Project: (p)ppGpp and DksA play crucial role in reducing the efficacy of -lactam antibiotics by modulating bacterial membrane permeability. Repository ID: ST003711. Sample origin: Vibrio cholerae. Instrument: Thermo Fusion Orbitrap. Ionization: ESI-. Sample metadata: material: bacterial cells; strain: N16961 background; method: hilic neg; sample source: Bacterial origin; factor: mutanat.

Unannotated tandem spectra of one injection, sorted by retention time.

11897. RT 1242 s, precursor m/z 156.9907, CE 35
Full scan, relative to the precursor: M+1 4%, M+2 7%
over 50%: 59.0135

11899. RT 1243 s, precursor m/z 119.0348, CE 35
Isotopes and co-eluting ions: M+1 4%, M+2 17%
over 50%: 59.0135

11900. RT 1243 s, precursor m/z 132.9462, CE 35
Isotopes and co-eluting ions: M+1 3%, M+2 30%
over 50%: 59.0135 | 4 to 15%: 50.0427 / 59.9470 / 60.0774 / 68.9585 / 114.9822

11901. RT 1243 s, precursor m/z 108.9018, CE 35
over 50%: 61.0710 / 63.2958 / 79.7179 / 95.4593 / 96.3247 / 103.6605 / 104.7801

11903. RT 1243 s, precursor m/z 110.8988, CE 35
over 50%: 57.7264 / 60.2802 / 69.6499 / 71.1628 / 71.3834 / 73.1392 / 89.8316 / 91.3930

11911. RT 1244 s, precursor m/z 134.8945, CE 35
over 50%: 59.0133 / 134.8941 | 15 to 50%: 51.0004 / 51.0043 / 60.9927 / 77.9003 / 99.9253 / 107.0498

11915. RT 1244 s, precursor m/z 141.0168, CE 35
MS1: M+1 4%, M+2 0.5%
over 50%: 59.0135

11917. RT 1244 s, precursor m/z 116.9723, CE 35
over 50%: 59.0134 | 15 to 50%: 57.1974 / 61.1883 / 62.5154 / 62.8725 / 78.8003 / 96.2632 / 97.0707 / 99.9252

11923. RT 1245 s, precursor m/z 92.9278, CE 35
over 50%: 51.4844 / 56.8203 / 59.0134 / 59.2049 / 60.2043 / 63.8671 / 65.0141 / 67.2760 / 71.8505 / 86.4114

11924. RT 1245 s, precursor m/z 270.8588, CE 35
over 50%: 59.0134 | 15 to 50%: 54.0134 / 55.0476 / 73.0939 / 182.8611

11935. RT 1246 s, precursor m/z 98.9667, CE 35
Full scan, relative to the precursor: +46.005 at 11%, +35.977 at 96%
over 50%: 60.9929 | 15 to 50%: 59.0135 / 68.0616 / 78.1043 / 85.9192 / 90.9811

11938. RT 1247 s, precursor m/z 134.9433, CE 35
over 50%: 59.0133 / 99.9253 | 15 to 50%: 79.9062

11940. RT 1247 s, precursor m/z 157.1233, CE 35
over 50%: 59.0135

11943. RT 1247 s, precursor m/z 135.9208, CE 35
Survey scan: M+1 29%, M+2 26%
over 50%: 61.9880 | 15 to 50%: 82.8921 | 4 to 15%: 112.0032 / 119.0326

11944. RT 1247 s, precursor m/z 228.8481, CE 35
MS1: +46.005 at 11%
over 50%: 59.0135 / 68.9453 / 116.9943 / 172.9041 / 197.1488

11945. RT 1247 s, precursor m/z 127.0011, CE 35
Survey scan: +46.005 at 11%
over 50%: 59.0135 | 15 to 50%: 53.5120 / 66.3058 / 71.9139 / 88.3624 / 88.3744 / 95.5525 / 97.2424 / 107.6826

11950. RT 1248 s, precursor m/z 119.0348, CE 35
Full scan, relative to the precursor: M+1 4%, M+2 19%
over 50%: 59.0135

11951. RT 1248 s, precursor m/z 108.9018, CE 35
over 50%: 69.9548 / 86.8768 / 88.0237 / 100.1102

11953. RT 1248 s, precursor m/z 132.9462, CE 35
over 50%: 59.0135 | 4 to 15%: 60.9611 / 74.8863 / 120.0429 / 130.9545

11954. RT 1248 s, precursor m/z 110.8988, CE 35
over 50%: 60.3869 / 66.2675 / 81.7507 / 82.5604 / 103.1751

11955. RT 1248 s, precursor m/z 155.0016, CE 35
over 50%: 59.0135 | up to 4%: 76.9695

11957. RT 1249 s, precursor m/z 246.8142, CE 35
over 50%: 108.9015 | 15 to 50%: 110.8986 / 121.0111 / 148.9792 / 171.1190 / 175.0756 | 4 to 15%: 68.9622

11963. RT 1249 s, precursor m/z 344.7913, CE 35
over 50%: 108.9014 | 15 to 50%: 62.0204 / 148.1437 / 149.9736 / 149.9985 / 150.0049 / 150.0109 / 280.7623 / 294.7331 / 328.2316

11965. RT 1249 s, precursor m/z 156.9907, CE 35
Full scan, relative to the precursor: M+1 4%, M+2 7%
over 50%: 59.0135

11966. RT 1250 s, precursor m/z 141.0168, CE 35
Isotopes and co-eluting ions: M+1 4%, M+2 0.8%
over 50%: 59.0135

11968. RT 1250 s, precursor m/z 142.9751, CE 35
over 50%: 59.0135 | 4 to 15%: 80.9162 | up to 4%: 96.9754

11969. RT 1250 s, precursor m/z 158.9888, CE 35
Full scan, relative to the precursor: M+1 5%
over 50%: 59.0135 | 4 to 15%: 60.9927 | up to 4%: 60.0168 / 61.0175

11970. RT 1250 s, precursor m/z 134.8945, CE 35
over 50%: 59.0134 / 99.9252 / 134.8941 | 15 to 50%: 60.9173 / 61.9385 / 64.9589 / 70.9582 / 83.8987 / 127.1638

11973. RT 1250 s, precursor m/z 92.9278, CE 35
over 50%: 59.0134 | 15 to 50%: 62.3126 / 65.9981 / 66.9370

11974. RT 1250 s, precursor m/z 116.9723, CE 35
over 50%: 59.0134 | 15 to 50%: 73.0290 / 82.0743 / 89.9477 / 99.9254

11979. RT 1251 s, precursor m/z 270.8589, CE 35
over 50%: 53.0241 / 59.0133 / 172.1658 / 209.8247

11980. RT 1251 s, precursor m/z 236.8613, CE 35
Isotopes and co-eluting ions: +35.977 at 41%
over 50%: 59.0133 / 72.9692 / 149.9891 / 194.0808 | 15 to 50%: 59.8865 / 93.1238 / 97.0790 / 138.1503 / 150.0080 / 208.9370

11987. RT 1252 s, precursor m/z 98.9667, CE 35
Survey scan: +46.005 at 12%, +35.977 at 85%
over 50%: 60.9926 | 15 to 50%: 54.1835 / 56.7310 / 59.0134 / 67.3536 / 69.2787 / 70.5919 / 71.4767 / 79.8517 / 87.6839

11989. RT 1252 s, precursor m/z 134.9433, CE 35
over 50%: 59.0134 / 99.9252 | 15 to 50%: 60.0535

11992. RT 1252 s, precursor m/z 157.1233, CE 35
over 50%: 59.0135

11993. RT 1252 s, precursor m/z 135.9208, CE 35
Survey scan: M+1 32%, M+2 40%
over 50%: 61.9880 | 4 to 15%: 51.1482 / 67.8647 / 70.1960 / 71.9978 / 72.7360 / 75.8621 / 83.8273 / 86.6286 / 93.5382

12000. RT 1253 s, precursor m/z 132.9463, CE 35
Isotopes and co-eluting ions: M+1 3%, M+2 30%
over 50%: 59.0135 | 15 to 50%: 130.1361 | 4 to 15%: 66.9293 / 69.9310 / 122.0740

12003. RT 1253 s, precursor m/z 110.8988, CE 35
over 50%: 53.3041 / 56.7602 / 66.3561 / 74.9363 / 77.1832

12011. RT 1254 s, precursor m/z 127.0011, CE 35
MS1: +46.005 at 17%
over 50%: 59.0133 | 15 to 50%: 52.1244 / 52.9083 / 98.2232 / 98.4130 / 115.8238 / 117.0058 / 124.1984

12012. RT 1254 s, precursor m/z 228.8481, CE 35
over 50%: 59.0134 / 92.9276 / 95.9473 / 225.1065

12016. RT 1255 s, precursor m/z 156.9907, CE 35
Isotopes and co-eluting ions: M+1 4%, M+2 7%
over 50%: 59.0135

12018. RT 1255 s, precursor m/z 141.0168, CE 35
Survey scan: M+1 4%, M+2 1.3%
over 50%: 59.0135 | up to 4%: 78.9184

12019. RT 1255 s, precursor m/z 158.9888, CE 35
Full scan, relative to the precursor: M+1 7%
over 50%: 59.0135 | 4 to 15%: 60.9928 | up to 4%: 60.0167 / 61.0176

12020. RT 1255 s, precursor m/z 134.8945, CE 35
over 50%: 134.8940 | 15 to 50%: 59.0134 / 107.0498 / 122.1105

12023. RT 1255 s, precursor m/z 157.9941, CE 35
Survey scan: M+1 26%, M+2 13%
over 50%: 59.0135 | 15 to 50%: 60.0168

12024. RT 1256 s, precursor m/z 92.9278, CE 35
over 50%: 59.0134 / 62.9642 / 65.0140 / 78.0784

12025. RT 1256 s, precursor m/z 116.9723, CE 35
over 50%: 59.0133 | 15 to 50%: 52.9783 / 99.9253

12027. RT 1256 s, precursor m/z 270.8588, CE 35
over 50%: 53.4087 / 62.2950 / 76.2405 / 77.3881 / 86.8886 / 94.0799 / 96.6766 / 110.3194 / 182.7101 / 235.6017

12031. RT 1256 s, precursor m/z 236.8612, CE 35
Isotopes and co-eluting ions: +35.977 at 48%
over 50%: 59.0133 / 72.9693 / 149.9979 / 183.1828 | 15 to 50%: 57.0342 / 135.1221 / 140.0159 / 151.0615 / 163.1885 / 236.8608

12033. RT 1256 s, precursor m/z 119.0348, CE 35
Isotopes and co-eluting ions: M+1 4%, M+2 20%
over 50%: 59.0135

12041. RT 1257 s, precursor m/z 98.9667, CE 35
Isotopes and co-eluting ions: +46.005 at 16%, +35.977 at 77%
over 50%: 60.9926 | 15 to 50%: 50.4483 / 53.4447 / 68.9610 / 70.8382 / 75.7531 / 80.7859 / 85.7178

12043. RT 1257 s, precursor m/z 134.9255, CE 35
over 50%: 59.0134 / 99.9253 | 15 to 50%: 99.0859 / 102.9892 / 107.0494

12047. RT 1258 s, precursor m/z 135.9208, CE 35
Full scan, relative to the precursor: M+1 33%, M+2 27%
over 50%: 61.9879 | 4 to 15%: 62.0123 / 70.9232 / 119.8415

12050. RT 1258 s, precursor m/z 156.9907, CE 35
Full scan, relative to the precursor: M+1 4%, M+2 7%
over 50%: 59.0135

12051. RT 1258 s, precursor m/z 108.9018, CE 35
over 50%: 63.0513 / 67.2937 / 75.1766 / 90.6844 / 93.3403 / 93.9468 / 106.2341

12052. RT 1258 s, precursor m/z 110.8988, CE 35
over 50%: 51.8200 / 57.3084 / 59.0489 / 59.7467 / 67.8678 / 96.8267 / 107.6608

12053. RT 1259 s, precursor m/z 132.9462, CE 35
over 50%: 59.0135 | 15 to 50%: 52.9423 / 89.8748 / 96.9026

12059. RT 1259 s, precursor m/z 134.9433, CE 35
over 50%: 59.0133 / 99.9254 / 102.0975 | 15 to 50%: 90.9355 / 104.0532 / 124.8676

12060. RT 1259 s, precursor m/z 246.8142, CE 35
over 50%: 108.9015 | 15 to 50%: 59.0134 / 100.9073 / 110.8987 / 119.0353 / 147.0814 / 175.0760 / 176.0839 / 201.0304 / 203.9512

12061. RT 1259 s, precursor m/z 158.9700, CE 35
over 50%: 59.0135 | 4 to 15%: 60.9927 | up to 4%: 60.0168 / 61.0176

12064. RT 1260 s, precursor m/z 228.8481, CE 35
over 50%: 59.0133 / 65.8850 / 75.9526 / 92.9274 / 120.1336 / 198.1968 / 216.0355

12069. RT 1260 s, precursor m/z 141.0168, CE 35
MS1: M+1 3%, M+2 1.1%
over 50%: 59.0135

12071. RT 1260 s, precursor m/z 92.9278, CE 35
over 50%: 50.8362 / 59.0133 / 65.0142

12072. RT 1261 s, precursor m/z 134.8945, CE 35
over 50%: 134.8941 | 15 to 50%: 59.0134 / 60.9925 / 129.1608

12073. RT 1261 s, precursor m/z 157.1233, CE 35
over 50%: 59.0135

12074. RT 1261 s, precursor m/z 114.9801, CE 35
over 50%: 60.0298 / 70.0268 / 95.7997 / 104.6251 / 109.7284

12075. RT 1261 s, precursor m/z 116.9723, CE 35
over 50%: 59.0134 / 99.9253 | 15 to 50%: 50.9301 / 72.0923

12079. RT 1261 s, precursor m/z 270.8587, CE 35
over 50%: 59.0134 / 100.9442 / 123.8688 / 127.0448 / 247.8169 / 252.0287 / 268.0940

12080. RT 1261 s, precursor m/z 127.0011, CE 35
over 50%: 59.0135 | 15 to 50%: 50.9908 / 51.8945 / 61.8939 / 62.9459 / 76.0208 | 4 to 15%: 50.9180 / 51.0609 / 56.0353

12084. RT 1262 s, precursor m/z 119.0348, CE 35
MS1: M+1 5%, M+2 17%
over 50%: 59.0135

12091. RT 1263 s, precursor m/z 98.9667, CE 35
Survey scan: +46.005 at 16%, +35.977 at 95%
over 50%: 60.9926 | 15 to 50%: 52.9972 / 60.0323 / 62.0712

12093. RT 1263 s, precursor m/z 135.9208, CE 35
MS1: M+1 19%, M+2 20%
over 50%: 61.9880 | 4 to 15%: 56.9034 / 68.9846 / 118.8605

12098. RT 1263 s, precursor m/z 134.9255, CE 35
over 50%: 59.0134 / 99.9254 | 15 to 50%: 90.9352 / 107.0498 / 132.9995

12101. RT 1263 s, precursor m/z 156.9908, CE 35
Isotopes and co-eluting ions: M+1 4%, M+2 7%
over 50%: 59.0135

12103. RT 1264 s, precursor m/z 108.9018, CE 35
over 50%: 68.7518 / 71.9020 / 77.3735 / 105.6144 / 106.7056

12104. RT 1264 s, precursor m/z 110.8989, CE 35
over 50%: 55.2241 / 56.4193 / 71.0721 / 73.5741 / 87.8987

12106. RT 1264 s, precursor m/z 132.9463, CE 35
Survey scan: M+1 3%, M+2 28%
over 50%: 59.0135 | 15 to 50%: 64.0200 / 79.9844 / 91.0113

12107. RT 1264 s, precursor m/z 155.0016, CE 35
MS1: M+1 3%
over 50%: 59.0135 | up to 4%: 76.9695

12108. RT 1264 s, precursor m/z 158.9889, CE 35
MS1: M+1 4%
over 50%: 59.0135 | 4 to 15%: 60.9927 / 61.0175 | up to 4%: 60.0167

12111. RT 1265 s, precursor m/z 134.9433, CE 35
over 50%: 59.0135 / 99.9254 | 15 to 50%: 55.9048

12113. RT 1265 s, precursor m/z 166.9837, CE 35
over 50%: 54.9911 / 96.0780 / 116.1111 / 120.9412 / 138.9521 / 148.9726 / 166.9831 | 15 to 50%: 94.8728 / 147.1325

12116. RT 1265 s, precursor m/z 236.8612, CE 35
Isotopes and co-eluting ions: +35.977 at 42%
over 50%: 59.0133 / 72.9692 / 149.9863 / 149.9986 / 150.0051 / 185.1830 | 15 to 50%: 63.9485

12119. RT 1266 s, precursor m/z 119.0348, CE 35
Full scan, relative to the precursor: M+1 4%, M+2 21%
over 50%: 59.0135

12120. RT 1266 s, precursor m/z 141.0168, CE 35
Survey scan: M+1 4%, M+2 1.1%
over 50%: 59.0135

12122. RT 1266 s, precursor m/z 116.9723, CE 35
over 50%: 59.0133 / 99.9251 | 15 to 50%: 62.0670

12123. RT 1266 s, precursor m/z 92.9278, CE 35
over 50%: 59.0134 / 65.0139 | 15 to 50%: 69.8873

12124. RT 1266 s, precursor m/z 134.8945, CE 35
over 50%: 99.9252 / 134.8940 | 15 to 50%: 59.0133 / 59.9539 / 60.9927 / 90.9352 / 102.1285

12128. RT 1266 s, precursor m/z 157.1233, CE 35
over 50%: 59.0135

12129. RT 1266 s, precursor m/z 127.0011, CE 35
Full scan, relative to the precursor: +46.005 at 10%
over 50%: 59.0135 | 15 to 50%: 51.0617 / 124.0894 | 4 to 15%: 87.1133

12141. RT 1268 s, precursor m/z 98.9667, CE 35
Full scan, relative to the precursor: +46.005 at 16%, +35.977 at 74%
over 50%: 60.9927 | 15 to 50%: 55.4100 / 57.5131 / 60.2056 / 62.9394 / 93.6949

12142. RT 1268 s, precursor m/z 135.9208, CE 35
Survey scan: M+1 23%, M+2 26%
over 50%: 61.9880 | 4 to 15%: 84.1102 / 89.8108 / 97.7899

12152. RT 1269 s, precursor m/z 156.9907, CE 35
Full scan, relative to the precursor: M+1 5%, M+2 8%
over 50%: 59.0135

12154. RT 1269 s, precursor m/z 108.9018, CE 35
over 50%: 50.1446 / 51.5189 / 57.3546 / 59.8202 / 61.7514 / 79.1567 / 81.7519 / 86.1501 / 89.7763

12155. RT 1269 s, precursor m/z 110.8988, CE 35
over 50%: 56.0470 / 57.3164 / 62.2133 / 74.0304 / 81.8609 / 87.5450 / 95.4742 / 102.2140

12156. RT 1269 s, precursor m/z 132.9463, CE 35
over 50%: 59.0135 | 15 to 50%: 65.8827 / 74.9597 / 76.9222 / 117.9919 / 120.9518

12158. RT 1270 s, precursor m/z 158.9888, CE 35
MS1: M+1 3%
over 50%: 59.0135 | 4 to 15%: 60.9928 / 61.0176 | up to 4%: 60.0167

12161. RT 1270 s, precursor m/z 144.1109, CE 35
over 50%: 60.0167 / 61.9879 / 67.9851 / 69.0508 / 136.8604 / 144.1103

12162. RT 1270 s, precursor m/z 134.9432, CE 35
over 50%: 59.0134 / 90.9353 / 99.9254 / 107.0497 | 15 to 50%: 51.9758 / 60.9927 / 77.0433 / 78.9013 / 104.1057 / 108.8931

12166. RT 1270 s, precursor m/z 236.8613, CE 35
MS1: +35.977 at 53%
over 50%: 58.8931 / 59.0133 / 72.9694 | 15 to 50%: 51.9589 / 58.0130 / 61.9188 / 115.1192 / 124.0314 / 192.8590

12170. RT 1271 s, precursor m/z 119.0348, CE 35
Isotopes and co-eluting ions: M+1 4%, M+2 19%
over 50%: 59.0135
